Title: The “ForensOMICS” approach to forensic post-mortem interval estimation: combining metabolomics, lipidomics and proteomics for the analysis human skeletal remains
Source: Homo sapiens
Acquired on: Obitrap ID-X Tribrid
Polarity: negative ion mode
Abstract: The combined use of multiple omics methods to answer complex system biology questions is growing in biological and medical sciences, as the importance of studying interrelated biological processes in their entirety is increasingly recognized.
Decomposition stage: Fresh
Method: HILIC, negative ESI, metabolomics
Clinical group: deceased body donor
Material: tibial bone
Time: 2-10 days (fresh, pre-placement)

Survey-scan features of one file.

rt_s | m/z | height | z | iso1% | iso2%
94 | 364.966 | 6.3e4 | - | - | -
94 | 1002.458 | 5.8e4 | - | - | -
94 | 1023.493 | 5.0e4 | - | - | -
94 | 1093.493 | 5.0e4 | - | - | -
94 | 470.224 | 4.9e4 | - | - | -
94 | 855.391 | 4.7e4 | - | - | -
94 | 357.177 | 4.5e4 | - | - | -
94 | 442.142 | 4.2e4 | - | - | -
94 | 399.186 | 4.2e4 | - | - | -
95 | 386.968 | 1.2e5 | - | - | -
95 | 925.441 | 9.6e4 | 1 | 61 | -
95 | 1112.507 | 5.9e4 | - | - | -
95 | 411.268 | 5.7e4 | - | - | -
95 | 483.326 | 5.4e4 | - | - | -
95 | 415.120 | 5.4e4 | - | - | -
95 | 1054.495 | 4.9e4 | - | - | -
95 | 439.281 | 4.4e4 | - | - | -
95 | 583.307 | 4.4e4 | - | - | -
95 | 1096.507 | 4.3e4 | - | - | -
95 | 1166.543 | 4.0e4 | - | - | -
95 | 373.109 | 3.9e4 | - | - | -
96 | 684.337 | 2.0e5 | - | - | -
96 | 490.287 | 1.2e5 | - | - | -
96 | 370.074 | 1.1e5 | - | - | -
96 | 981.463 | 7.2e4 | - | - | -
96 | 375.125 | 6.6e4 | - | - | -
96 | 1088.497 | 6.5e4 | - | - | -
96 | 1039.484 | 6.4e4 | - | - | -
96 | 771.368 | 6.2e4 | - | - | -
96 | 920.447 | 6.2e4 | - | - | -
96 | 470.260 | 4.0e4 | - | - | -
96 | 637.324 | 9.0e4 | - | - | -
96 | 579.161 | 5.4e4 | - | - | -
96 | 473.290 | 4.6e4 | - | - | -
96 | 381.115 | 4.2e4 | - | - | -
97 | 726.383 | 1.8e5 | 1 | 59 | 37
97 | 612.298 | 1.8e5 | 1 | 46 | -
97 | 377.084 | 1.4e5 | - | - | -
97 | 455.188 | 7.0e4 | - | - | -
97 | 535.384 | 6.8e4 | - | - | -
